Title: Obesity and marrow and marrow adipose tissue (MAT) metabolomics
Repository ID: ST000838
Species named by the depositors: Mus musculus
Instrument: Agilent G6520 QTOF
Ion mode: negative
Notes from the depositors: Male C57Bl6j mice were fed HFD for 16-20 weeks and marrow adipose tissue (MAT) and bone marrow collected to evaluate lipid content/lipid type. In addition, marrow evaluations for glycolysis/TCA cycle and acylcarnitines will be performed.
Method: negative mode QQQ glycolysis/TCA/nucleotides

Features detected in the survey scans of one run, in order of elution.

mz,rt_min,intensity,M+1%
546.312,16.48,4.4e2,-
352.855,16.49,6.9e2,-
490.285,16.49,6.7e2,-
637.342,16.49,6.4e2,-
529.298,16.49,6.3e2,-
419.212,16.49,5.5e2,-
474.850,16.49,5.1e2,-
291.094,16.49,5.1e2,-
314.906,16.51,6.5e2,-
367.070,16.51,4.5e2,-
729.360,16.51,4.4e2,-
418.233,16.53,6.4e2,-
474.845,16.53,5.6e2,-
209.933,16.54,8.8e2,-
248.045,16.54,5.2e2,-
153.866,16.54,4.6e2,-
416.269,16.54,4.6e2,-
350.865,16.54,4.0e2,-
505.281,16.56,9.1e2,-
253.019,16.56,6.5e2,-
671.334,16.56,5.4e2,-
352.860,16.58,8.3e2,-
473.272,16.58,6.8e2,-
412.823,16.58,4.6e2,-
341.038,16.58,4.0e2,-
270.899,16.59,8.2e2,-
402.998,16.59,6.6e2,-
663.346,16.59,6.4e2,-
367.885,16.59,6.4e2,-
291.099,16.59,5.3e2,-
531.310,16.59,4.8e2,-
531.304,16.61,6.0e2,-
119.033,16.61,5.5e2,-
250.986,16.61,4.9e2,-
330.927,16.61,4.8e2,-
372.139,16.61,4.4e2,-
458.222,16.61,4.3e2,-
534.812,16.61,4.2e2,-
233.062,16.63,6.0e2,-
335.907,16.63,5.1e2,-
697.353,16.63,4.2e2,-
472.248,16.64,7.5e2,-
504.296,16.64,7.2e2,-
352.863,16.64,6.5e2,-
371.871,16.64,5.7e2,-
412.828,16.64,5.5e2,-
331.105,16.64,4.4e2,-
211.933,16.64,4.2e2,-
449.296,16.66,6.4e2,-
477.265,16.66,5.4e2,-
257.931,16.66,4.9e2,-
338.898,16.68,3.9e2,-
316.056,16.69,7.4e2,-
637.346,16.69,5.5e2,-
259.924,16.69,5.3e2,-
227.201,16.69,3.9e2,-
274.056,16.71,7.7e2,-
434.302,16.71,5.7e2,-
176.048,16.71,5.4e2,-
389.124,16.71,4.6e2,-
516.286,16.73,5.0e2,-
130.087,16.73,4.5e2,-
233.102,16.73,4.5e2,-
317.101,16.74,5.6e2,-
326.027,16.74,4.9e2,-
297.825,16.74,3.7e2,-
335.906,16.76,7.1e2,-
673.343,16.76,5.4e2,-
272.886,16.78,7.8e2,-
474.842,16.78,5.3e2,-
527.280,16.78,4.9e2,-
405.001,16.78,3.9e2,-
415.180,16.78,3.9e2,-
418.235,16.79,5.9e2,-
341.032,16.79,4.8e2,-
395.868,16.79,4.5e2,-
398.861,16.81,3.8e2,-
511.285,16.81,3.8e2,-
490.280,16.83,8.8e2,-
663.346,16.83,5.7e2,-
445.240,16.83,5.6e2,-
338.898,16.83,5.3e2,-
214.914,16.83,3.8e2,-
491.269,16.86,6.2e2,-
516.290,16.86,5.1e2,-
248.045,16.86,4.4e2,-
329.090,16.88,5.7e2,-
274.052,16.89,8.9e2,-
326.023,16.89,6.3e2,-
253.018,16.89,5.0e2,-
444.868,16.89,3.9e2,-
306.079,16.91,9.1e2,-
194.909,16.91,8.1e2,-
253.217,16.91,5.3e2,-
447.275,16.91,4.7e2,-
419.215,16.92,5.3e2,-
473.268,16.94,8.3e2,-
367.886,16.94,4.8e2,-
219.086,16.94,4.6e2,-
225.074,16.96,7.5e2,-
